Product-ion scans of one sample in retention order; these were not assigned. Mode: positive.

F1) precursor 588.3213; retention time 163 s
* 116.0756;60
* 125.0745;68
* 183.1381;74
* 199.1092;322
* 217.1369;676
* 218.1388;85
* 227.1043;567
* 228.1084;72
* 229.1201;344
* 230.1152;125
* 235.1509;62
* 245.1234;247
* 246.1273;89
* 263.1447;125
* 266.1042;62
* 326.1864;91
* 344.1841;1000
* 345.1887;139
* 358.1691;62
* 378.1618;155
* 398.9550;139
* 491.2465;161

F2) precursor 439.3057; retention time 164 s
* 70.0647;53
* 86.0975;80
* 98.0608;20
* 116.0732;87
* 167.1502;23
* 183.1508;826
* 184.1569;64
* 211.1458;1000
* 212.1486;113
* 229.1561;208
* 255.1703;23
* 324.2326;41
* 326.2100;119
* 327.2090;35

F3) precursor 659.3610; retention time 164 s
* 70.0654;23
* 120.0813;38
* 141.1044;103
* 169.0988;273
* 199.1095;152
* 217.1352;66
* 227.1049;321
* 228.1092;31
* 229.1190;85
* 230.1236;22
* 245.1270;76
* 247.1292;71
* 298.1572;60
* 316.1678;88
* 317.1732;21
* 326.1752;40
* 344.1841;1000
* 345.1866;135
* 374.1774;25
* 413.2218;47
* 491.2503;78
* 492.2523;24

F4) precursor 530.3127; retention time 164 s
* 70.0666;67
* 120.0821;92
* 127.0863;168
* 155.0824;243
* 156.0831;28
* 183.1509;58
* 213.0872;29
* 217.1360;161
* 229.1562;1000
* 230.1607;98
* 231.1602;37
* 240.1664;26
* 245.1323;53
* 252.1372;31
* 284.1388;89
* 286.1779;218
* 287.1857;27
* 302.1530;84
* 365.2204;32
* 383.2292;277
* 384.2375;37
* 393.2143;38

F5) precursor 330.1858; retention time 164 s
* 70.0662;153
* 71.9963;113
* 110.0673;202
* 118.0897;101
* 120.0813;520
* 126.0545;150
* 141.1032;431
* 152.0941;324
* 167.1052;116
* 169.0988;1000
* 171.1086;104
* 183.1119;364
* 199.1205;150
* 217.1356;309
* 218.1349;153
* 227.1069;248
* 245.1334;395
* 270.1632;774
* 288.1728;116
* 298.1605;578
* 299.1611;239
* 316.1641;284

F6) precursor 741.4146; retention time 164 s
* 155.0846;285
* 183.1491;233
* 184.1523;69
* 213.0891;91
* 217.1360;153
* 230.1163;1000
* 240.1715;65
* 245.1295;134
* 252.1359;143
* 268.1629;82
* 302.1506;102
* 337.2247;284
* 365.2185;207
* 399.1939;85
* 440.2482;77
* 484.2918;348
* 485.2944;95
* 512.2882;645
* 513.2928;144
* 577.3082;72
* 594.3281;101
* 604.3151;63

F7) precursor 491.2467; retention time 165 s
* 104.0551;334
* 116.0712;172
* 120.0807;452
* 158.1808;88
* 164.0379;88
* 171.0919;91
* 181.0987;275
* 197.0710;120
* 201.1055;349
* 203.1116;98
* 217.1370;1000
* 218.1375;115
* 229.1084;356
* 245.1314;666
* 246.1324;147
* 254.1294;113
* 263.1375;383
* 317.1259;111
* 358.1676;103
* 360.1928;123
* 376.1668;487
* 377.1685;201

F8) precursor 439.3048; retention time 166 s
* 70.0650;59
* 86.0968;105
* 98.0606;45
* 116.0702;141
* 126.0531;30
* 183.1511;1000
* 184.1521;90
* 185.1678;21
* 211.1450;926
* 212.1465;145
* 226.1149;23
* 229.1555;344
* 230.1607;31
* 255.1629;23
* 324.2278;69
* 326.2073;193
* 327.2079;41

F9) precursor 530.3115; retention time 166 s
* 70.0692;50
* 116.0688;34
* 120.0832;33
* 127.0880;141
* 137.0754;33
* 155.0831;325
* 156.0830;36
* 183.1481;24
* 217.1321;103
* 229.1555;1000
* 230.1583;124
* 245.1304;45
* 252.1415;38
* 270.1497;39
* 274.1536;31
* 284.1455;50
* 286.1757;129
* 287.1906;29
* 302.1521;79
* 337.2309;54
* 383.2316;203
* 393.2176;29

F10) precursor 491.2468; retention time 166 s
* 70.0625;131
* 86.0978;110
* 104.0547;145
* 116.0721;294
* 120.0812;273
* 136.0773;106
* 181.0957;263
* 201.1026;425
* 217.1344;961
* 218.1377;96
* 229.1040;573
* 245.1264;1000
* 260.8795;90
* 263.1436;296
* 264.1510;131
* 328.1679;157
* 358.1633;133
* 360.1848;286
* 376.1729;673
* 377.1720;182
* 378.1656;98
* 416.2233;92

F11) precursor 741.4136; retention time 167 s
* 127.0857;268
* 155.0834;289
* 183.1491;247
* 217.1440;192
* 230.1155;1000
* 233.1516;179
* 244.0898;226
* 245.1328;200
* 252.1345;264
* 302.1572;183
* 304.1066;166
* 331.1477;166
* 337.2233;519
* 365.2268;238
* 366.1872;196
* 381.2188;166
* 399.2099;174
* 484.2855;655
* 485.3021;281
* 512.2885;519
* 513.2868;357
* 609.2445;196

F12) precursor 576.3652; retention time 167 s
* 110.0723;501
* 116.0725;76
* 138.0622;80
* 141.1044;76
* 166.0603;97
* 178.1314;264
* 183.1513;678
* 184.1522;136
* 206.1293;85
* 211.1472;910
* 212.1518;138
* 223.1572;782
* 229.1532;297
* 251.1543;1000
* 326.2091;363
* 327.2101;138
* 330.1838;154
* 371.7087;90
* 376.7147;99
* 417.2252;78
* 461.2929;198
* 506.1851;83

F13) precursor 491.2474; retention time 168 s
* 70.0677;91
* 104.0534;237
* 116.0737;127
* 120.0842;195
* 167.0718;77
* 169.1295;114
* 181.1024;114
* 184.0812;77
* 196.0696;89
* 201.1129;251
* 203.0958;106
* 212.0775;79
* 213.1024;110
* 217.1337;1000
* 229.1165;239
* 245.1311;483
* 263.1399;276
* 297.1218;77
* 328.1687;118
* 331.1355;75
* 376.1668;564
* 377.1749;278

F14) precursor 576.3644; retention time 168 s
* 110.0740;176
* 113.0737;65
* 178.1331;312
* 183.1505;728
* 184.1503;65
* 207.1643;79
* 211.1481;811
* 221.1443;61
* 223.1565;1000
* 224.1592;92
* 229.1528;366
* 230.1536;79
* 245.1460;94
* 251.1517;805
* 252.1511;193
* 273.1437;71
* 326.2095;278
* 330.2047;63
* 341.6565;71
* 374.1822;67
* 439.2930;94
* 461.2838;146

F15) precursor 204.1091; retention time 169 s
* 105.0425;65
* 125.0316;40
* 129.0691;61
* 130.0646;300
* 144.0424;69
* 146.0530;55
* 154.0630;61
* 159.0693;1000
* 159.1438;53
* 160.0779;249
* 162.0574;73
* 163.0593;117
* 168.0784;47
* 172.0784;350
* 173.0833;132
* 174.0470;61
* 175.0645;63
* 178.0301;81
* 185.0807;79
* 186.0882;47
* 189.0822;45
* 202.1237;180

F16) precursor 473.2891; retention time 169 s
* 70.0677;100
* 98.0604;73
* 174.0638;69
* 183.1490;108
* 197.1331;83
* 215.0730;62
* 216.1118;62
* 217.1349;625
* 218.1475;110
* 229.1550;1000
* 230.1588;156
* 239.1019;62
* 245.1375;115
* 247.0495;119
* 263.1387;248
* 265.1378;75
* 295.1584;62
* 310.1758;108
* 376.2215;83
* 377.2379;69
* 391.2390;67
* 410.2236;69

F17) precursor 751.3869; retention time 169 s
* 136.0770;215
* 155.0905;144
* 166.0916;194
* 169.1360;234
* 209.0990;160
* 210.0919;136
* 229.1567;173
* 233.1301;234
* 245.1334;149
* 261.1251;910
* 262.1252;487
* 263.1410;731
* 264.1457;255
* 293.1182;154
* 326.1703;761
* 360.1852;218
* 374.1703;354
* 392.1813;237
* 461.2410;176
* 489.2296;1000
* 490.2357;436
* 491.2388;133

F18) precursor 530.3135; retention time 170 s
* 70.0662;57
* 120.0836;55
* 127.0876;207
* 155.0823;237
* 183.1504;41
* 217.1334;93
* 229.1563;1000
* 230.1588;128
* 245.1304;63
* 274.1563;40
* 284.1417;53
* 286.1765;88
* 302.1491;40
* 383.2290;170
* 393.2122;27

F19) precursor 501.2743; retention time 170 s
* 155.0811;179
* 172.1100;93
* 183.0994;136
* 183.1510;382
* 184.0735;166
* 204.1381;98
* 213.0905;280
* 217.1314;244
* 229.0962;194
* 230.1125;1000
* 233.1267;172
* 245.1253;248
* 252.1385;93
* 261.1258;201
* 268.1646;106
* 301.1892;151
* 302.1622;129
* 329.1785;89
* 337.2224;283
* 365.2130;121
* 399.2099;106
* 415.1943;92

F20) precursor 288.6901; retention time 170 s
* 70.0624;286
* 86.0954;111
* 95.0582;75
* 96.0775;73
* 110.0730;907
* 111.0740;75
* 116.0725;100
* 120.0787;84
* 138.0663;118
* 144.0647;88
* 150.1250;93
* 178.1354;787
* 179.1374;181
* 206.1448;150
* 215.9244;73
* 223.1550;1000
* 233.1512;68
* 251.1537;213
* 252.1458;68
* 261.9715;75
* 271.1811;68
* 286.1905;77

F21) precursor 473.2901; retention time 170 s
* 70.0657;83
* 116.0755;47
* 120.0829;94
* 151.1341;52
* 183.1536;52
* 199.1068;47
* 213.1238;49
* 217.1366;356
* 227.9927;47
* 229.1574;1000
* 230.1622;143
* 238.1117;55
* 240.1421;47
* 245.1274;146
* 247.0592;52
* 270.1011;47
* 388.2316;53
* 397.1742;50
* 424.2189;56
* 454.2574;105
* 469.2132;49
* 471.3141;58

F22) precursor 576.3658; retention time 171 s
* 110.0753;178
* 138.0545;103
* 148.0626;137
* 155.0809;103
* 178.1324;389
* 183.1497;590
* 206.0974;103
* 211.1455;881
* 212.1479;412
* 223.1561;881
* 224.1619;175
* 226.1486;121
* 229.1601;374
* 251.1521;1000
* 252.1544;173
* 324.2358;155
* 326.2080;454
* 341.1501;119
* 393.1905;144
* 434.2947;108
* 461.2912;245
* 478.2025;113

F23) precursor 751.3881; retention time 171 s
* 70.0677;168
* 130.0868;115
* 136.0770;106
* 166.0871;227
* 169.1334;291
* 197.1340;252
* 217.1175;123
* 233.1319;227
* 244.1292;162
* 261.1219;286
* 263.1420;759
* 309.1445;162
* 326.1726;325
* 327.1722;177
* 343.1780;112
* 360.1966;246
* 374.1740;230
* 392.1801;120
* 489.2336;1000
* 490.2417;190
* 567.2480;123
* 588.3052;120

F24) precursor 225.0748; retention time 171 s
* 129.0474;90
* 130.0451;21
* 152.0469;72
* 153.0447;91
* 179.0622;1000
* 180.0616;157
* 180.8219;34
* 181.0449;41
* 195.0802;62
* 197.0799;52
* 207.0564;666
* 208.0597;137
* 225.0781;57

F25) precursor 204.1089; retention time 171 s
* 91.0520;58
* 114.0450;41
* 130.0665;58
* 152.0759;33
* 158.0521;48
* 159.0696;1000
* 160.0727;255
* 166.0600;41
* 172.0720;60
* 173.0814;41
* 174.0555;41
* 175.0619;60
* 179.0607;51
* 186.0937;50
* 202.1191;541

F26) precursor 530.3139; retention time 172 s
* 70.0658;36
* 120.0828;33
* 127.0885;176
* 155.0820;221
* 183.1493;24
* 217.1358;42
* 229.1571;1000
* 230.1584;89
* 245.1305;25
* 274.1554;24
* 284.1400;69
* 286.1766;27
* 302.1508;39
* 383.2303;28

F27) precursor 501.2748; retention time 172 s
* 70.0653;180
* 120.0825;130
* 136.0764;229
* 155.0829;229
* 183.1512;397
* 204.1409;84
* 213.0893;309
* 217.1332;252
* 230.1143;1000
* 233.1325;250
* 240.1700;121
* 245.1302;170
* 252.1395;165
* 261.1240;163
* 269.1609;78
* 301.1924;114
* 337.2262;250
* 338.2194;77
* 365.2272;97
* 387.2013;88
* 399.2068;85
* 408.1910;94

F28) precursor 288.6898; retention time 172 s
* 70.0660;153
* 87.1002;73
* 93.0456;119
* 96.0620;76
* 110.0719;1000
* 111.0784;65
* 116.0708;181
* 117.0735;67
* 138.0622;82
* 160.0773;60
* 178.1351;980
* 179.1091;110
* 188.0760;60
* 206.1357;125
* 212.1018;65
* 221.1447;125
* 223.1568;924
* 224.1628;227
* 229.1654;89
* 233.1419;86
* 251.1493;268
* 268.1044;63

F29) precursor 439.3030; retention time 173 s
* 70.0679;102
* 86.0978;102
* 102.0579;77
* 114.0996;60
* 116.0688;133
* 120.0787;77
* 183.1515;812
* 191.0333;69
* 195.1210;73
* 211.1437;173
* 218.1408;66
* 229.1568;1000
* 252.1617;62
* 272.0324;117
* 284.6863;89
* 289.0694;77
* 290.1324;64
* 299.1694;62
* 324.2249;111
* 326.2088;887
* 327.2144;124
* 364.2139;86

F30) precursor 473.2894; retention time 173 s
* 70.0572;103
* 102.0579;94
* 120.0787;222
* 143.1255;91
* 170.0594;117
* 183.1483;120
* 184.0754;108
* 185.0984;85
* 208.0983;125
* 217.1330;476
* 219.1587;88
* 224.1119;97
* 229.1554;1000
* 230.1622;122
* 245.1287;259
* 247.1364;91
* 255.0851;74
* 257.0945;74
* 310.1608;91
* 318.0910;85
* 376.2306;134
* 393.1710;94

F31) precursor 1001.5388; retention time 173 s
* 136.0787;108
* 155.0824;182
* 183.1500;234
* 211.1456;150
* 217.1343;165
* 230.1146;619
* 233.1289;155
* 240.1730;139
* 252.1368;321
* 261.1268;332
* 337.2256;1000
* 338.2245;131
* 365.2190;666
* 366.2231;150
* 390.1871;116
* 408.1910;153
* 484.3031;153
* 594.3255;570
* 595.3226;215
* 741.3949;133
* 744.4071;96
* 772.4164;201

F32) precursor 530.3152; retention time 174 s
* 70.0666;28
* 127.0884;160
* 155.0831;233
* 156.0853;22
* 183.1512;30
* 217.1339;24
* 229.1574;1000
* 230.1597;72
* 274.1570;35
* 284.1413;48
* 302.1521;36

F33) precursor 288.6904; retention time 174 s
* 70.0679;77
* 95.0633;84
* 109.0639;56
* 110.0717;974
* 111.0773;66
* 116.0724;144
* 147.0641;54
* 167.0968;72
* 172.0769;56
* 174.0558;74
* 178.1336;1000
* 191.0934;61
* 205.1331;51
* 206.1314;167
* 212.1297;52
* 223.1560;544
* 224.1606;90
* 251.1560;228
* 253.0837;51
* 255.1361;64
* 270.1854;80
* 287.1789;54

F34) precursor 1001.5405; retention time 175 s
* 136.0773;92
* 155.0824;92
* 183.1524;219
* 229.1516;203
* 230.1146;420
* 233.1245;299
* 245.1351;136
* 252.1385;246
* 253.1357;111
* 261.1251;331
* 302.1445;114
* 337.2265;1000
* 338.2296;107
* 365.2224;475
* 366.2181;209
* 440.2501;117
* 512.2772;104
* 577.2928;92
* 594.3287;961
* 595.3367;231
* 741.3943;104
* 772.4037;111

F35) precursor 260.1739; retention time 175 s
* 83.0733;260
* 130.0678;305
* 144.0880;191
* 145.0515;221
* 146.0610;176
* 147.0682;321
* 154.0634;191
* 158.0561;214
* 159.0713;557
* 160.0701;229
* 162.0600;466
* 172.0779;374
* 175.0662;1000
* 176.0629;397
* 184.0766;404
* 186.0988;267
* 188.0761;328
* 198.0934;237
* 199.0983;252
* 200.1068;519
* 258.1893;344

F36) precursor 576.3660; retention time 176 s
* 110.0752;159
* 116.0735;126
* 178.1340;459
* 183.1516;771
* 184.1151;67
* 206.1237;98
* 211.1474;701
* 212.1468;81
* 223.1580;1000
* 224.1593;136
* 229.1554;176
* 230.1574;81
* 251.1535;584
* 302.1537;76
* 324.2274;149
* 326.2069;421
* 327.2086;71
* 358.1665;62
* 394.7020;62
* 439.2911;79
* 443.2678;62
* 461.2913;83

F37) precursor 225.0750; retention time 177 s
* 95.0359;33
* 152.0527;157
* 169.0802;35
* 170.0596;64
* 171.0585;122
* 178.0373;40
* 179.0600;1000
* 179.1254;41
* 180.0717;106
* 181.0826;69
* 195.0807;56
* 197.0710;27
* 198.0744;68
* 207.0570;346
* 208.0611;84

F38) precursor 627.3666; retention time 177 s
* 155.0817;458
* 175.1002;108
* 211.1469;163
* 229.1519;1000
* 240.1712;180
* 244.1353;219
* 245.1309;141
* 252.1336;167
* 262.1269;124
* 286.1779;274
* 288.1817;111
* 338.2258;160
* 365.2166;154
* 383.2256;337
* 384.2298;144
* 388.1413;131
* 446.5482;111
* 485.3106;170
* 493.2623;131
* 512.3128;111
* 527.1959;124
* 624.2398;301

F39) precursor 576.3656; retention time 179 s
* 70.0679;94
* 110.0704;544
* 111.0739;81
* 112.0663;91
* 116.0706;139
* 137.1202;89
* 178.1338;175
* 179.1549;81
* 183.1500;463
* 185.1679;81
* 206.1265;172
* 211.1458;1000
* 212.1470;230
* 220.1412;84
* 223.1561;792
* 229.1543;129
* 251.1548;787
* 252.1524;124
* 326.2077;154
* 376.1520;89
* 445.1753;84
* 461.2877;94

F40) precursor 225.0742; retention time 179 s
* 79.0566;27
* 102.0322;29
* 152.0541;78
* 153.0497;54
* 170.0780;21
* 171.0584;29
* 179.0629;1000
* 180.0647;148
* 181.0728;36
* 182.0844;28
* 193.0827;20
* 197.0742;32
* 207.0563;270
* 208.0739;26
* 209.0681;22

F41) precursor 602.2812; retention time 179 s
* 70.0666;118
* 116.0711;101
* 120.0805;59
* 135.0902;40
* 167.0804;91
* 183.1525;83
* 189.1440;42
* 217.1354;1000
* 218.1384;216
* 229.1539;76
* 243.0817;100
* 245.1315;301
* 246.1338;57
* 257.0993;78
* 263.1477;86
* 264.1430;53
* 292.1554;40
* 340.1354;278
* 341.1440;72
* 360.1868;86
* 361.1915;45
* 459.2090;45

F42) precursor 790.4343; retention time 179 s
* 120.0788;100
* 136.0796;60
* 155.0783;152
* 183.1529;71
* 215.1452;49
* 217.1383;94
* 229.1562;683
* 233.1297;234
* 245.1239;83
* 252.1329;72
* 261.1230;177
* 270.1425;49
* 286.1799;358
* 337.2199;60
* 383.2326;1000
* 384.2302;192
* 385.2400;64
* 408.1870;125
* 505.2410;59
* 530.3011;102
* 531.3008;126
* 627.3397;58

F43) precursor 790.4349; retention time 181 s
* 120.0815;87
* 136.0747;117
* 155.0815;131
* 156.0836;35
* 217.1280;56
* 218.1372;43
* 229.1551;602
* 233.1290;237
* 245.1271;131
* 261.1250;148
* 270.1434;65
* 286.1760;451
* 318.1455;38
* 337.2257;44
* 365.2295;42
* 383.2292;1000
* 384.2315;178
* 385.2393;47
* 390.1801;72
* 408.1983;65
* 530.2971;208
* 562.2603;100

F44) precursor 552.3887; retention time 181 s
* 133.0531;44
* 183.1511;562
* 184.1542;58
* 211.1428;309
* 212.1573;100
* 215.1198;49
* 229.1554;1000
* 230.1555;123
* 231.1023;64
* 239.1752;51
* 255.1765;61
* 262.1470;49
* 278.2306;58
* 306.2177;47
* 322.1809;69
* 324.2296;126
* 342.2416;92
* 365.2116;55
* 377.0854;55
* 379.6767;50
* 439.3571;60
* 475.3080;51

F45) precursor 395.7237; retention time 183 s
* 70.0651;313
* 119.0542;120
* 120.0748;105
* 127.0859;405
* 136.0745;837
* 148.0706;105
* 155.0823;316
* 184.0939;103
* 202.1104;122
* 217.1365;527
* 218.1323;134
* 223.1711;97
* 229.1555;100
* 233.1319;476
* 245.1263;1000
* 246.1356;120
* 261.1253;385
* 273.1268;103
* 286.1751;214
* 302.1505;236
* 318.1501;114
* 371.2048;128

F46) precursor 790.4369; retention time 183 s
* 70.0643;60
* 136.0799;48
* 155.0792;81
* 183.1422;49
* 217.1355;89
* 229.1548;604
* 230.1573;108
* 233.1297;176
* 245.1274;94
* 261.1239;255
* 270.1466;55
* 286.1776;283
* 302.1453;44
* 383.2292;1000
* 384.2363;171
* 390.1816;69
* 408.1949;114
* 505.2460;72
* 530.2951;125
* 531.2942;49
* 562.2724;57
* 627.3565;67

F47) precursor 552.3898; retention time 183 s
* 70.0657;59
* 86.0945;29
* 155.1570;23
* 183.1512;333
* 184.1604;23
* 211.1443;406
* 212.1486;87
* 229.1555;1000
* 230.1572;107
* 258.0254;34
* 293.1501;31
* 296.2302;36
* 306.2227;35
* 324.2337;147
* 342.2396;73
* 343.2494;27
* 369.1693;22
* 418.2022;23
* 421.2840;37
* 439.2816;75
* 482.6880;23
* 552.3822;29

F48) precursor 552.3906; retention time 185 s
* 70.0647;24
* 86.0963;123
* 167.1545;50
* 183.1500;432
* 184.1544;38
* 204.1119;24
* 209.1142;26
* 211.1457;672
* 212.1436;48
* 229.0048;25
* 229.1552;1000
* 230.1589;109
* 231.1565;59
* 255.1666;24
* 256.1654;24
* 296.2332;36
* 306.2179;86
* 307.2293;31
* 314.1813;31
* 324.2314;144
* 342.2383;149
* 421.2793;57

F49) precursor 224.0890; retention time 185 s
* 130.0342;24
* 149.0339;20
* 152.0544;72
* 153.0420;38
* 154.0475;51
* 171.0570;21
* 179.0610;1000
* 180.0629;106
* 181.0755;49
* 182.0844;35
* 196.0856;34
* 197.0733;51
* 207.0581;440
* 208.0593;39

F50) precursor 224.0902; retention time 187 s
* 152.0522;38
* 153.0435;22
* 170.0603;44
* 179.0614;1000
* 180.0628;113
* 181.0774;101
* 196.0923;21
* 197.0658;40
* 207.0569;515
* 208.0571;36

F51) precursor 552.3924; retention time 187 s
* 70.0672;38
* 98.0563;30
* 183.1503;312
* 184.1504;47
* 211.1434;426
* 212.1484;74
* 213.1423;20
* 229.1548;1000
* 230.1575;131
* 231.1602;49
* 255.1689;40
* 306.2224;34
* 307.2226;28
* 324.2365;60
* 342.2443;33
* 343.2431;24
* 385.2107;22
* 439.2886;41

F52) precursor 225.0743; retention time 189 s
* 105.0018;40
* 129.0544;27
* 151.0399;35
* 152.0414;66
* 154.9819;26
* 169.1624;32
* 171.0661;33
* 172.0596;31
* 178.0330;56
* 179.0596;1000
* 180.0651;101
* 181.0655;58
* 182.0666;29
* 197.0718;27
* 198.0825;60
* 206.0005;35
* 206.0737;29
* 207.0571;327
* 208.0605;47
* 211.0998;29
* 212.0547;29
* 225.0720;56

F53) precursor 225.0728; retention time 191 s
* 74.9405;52
* 120.0459;105
* 128.0501;37
* 129.0474;49
* 130.0630;30
* 149.0259;39
* 150.0349;49
* 153.0460;37
* 154.0472;30
* 171.0634;80
* 178.0319;281
* 179.0602;1000
* 180.0627;288
* 197.0774;26
* 207.0566;344
* 221.2202;47
* 225.0739;113

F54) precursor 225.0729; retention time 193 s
* 120.0433;136
* 121.0445;46
* 127.9710;26
* 129.0444;32
* 149.0339;31
* 150.0418;51
* 152.0424;54
* 153.0492;32
* 154.0554;25
* 167.0556;47
* 170.0594;40
* 178.0303;93
* 179.0615;1000
* 180.0690;95
* 181.0709;26
* 183.0662;35
* 197.0683;25
* 198.0653;25
* 205.0509;34
* 207.0546;207
* 208.0598;75
* 209.0680;42

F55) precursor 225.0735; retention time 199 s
* 153.0485;36
* 154.0553;23
* 170.0648;27
* 171.0582;32
* 171.1165;26
* 178.0288;27
* 179.0601;1000
* 180.0622;241
* 181.0689;23
* 183.0832;24
* 197.0742;36
* 207.0546;245
* 208.0601;70

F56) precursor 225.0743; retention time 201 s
* 102.0319;23
* 152.0463;101
* 153.0498;59
* 170.0562;31
* 171.0589;34
* 179.0614;1000
* 180.0649;196
* 197.0696;45
* 207.0579;425
* 208.0597;54

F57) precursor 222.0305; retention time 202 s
* 120.0505;51
* 128.0428;47
* 149.0025;41
* 152.0499;141
* 153.0441;105
* 176.0167;34
* 179.0591;1000
* 180.0649;52
* 192.0208;41
* 197.0745;81
* 206.0190;49
* 207.0576;361

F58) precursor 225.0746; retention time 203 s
* 152.0499;106
* 153.0470;51
* 171.0566;33
* 179.0616;1000
* 180.0634;128
* 197.0744;32
* 207.0570;309
* 208.0585;43

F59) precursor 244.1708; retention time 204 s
* 88.9777;96
* 130.0628;58
* 144.0492;63
* 146.0528;44
* 147.0713;49
* 152.0285;49
* 154.0708;49
* 159.0675;266
* 160.0776;105
* 161.0792;68
* 162.0572;49
* 168.0739;72
* 172.0772;361
* 173.0767;42
* 175.0609;77
* 183.0742;49
* 184.0760;112
* 185.0892;103
* 213.0676;58
* 216.1021;44
* 244.1695;1000

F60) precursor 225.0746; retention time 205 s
* 152.0488;70
* 153.0479;49
* 170.0612;25
* 179.0621;1000
* 180.0633;129
* 197.0733;38
* 207.0576;311
* 208.0591;53

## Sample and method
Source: Pseudomonas aeruginosa
Instrument: microTOF LC
Run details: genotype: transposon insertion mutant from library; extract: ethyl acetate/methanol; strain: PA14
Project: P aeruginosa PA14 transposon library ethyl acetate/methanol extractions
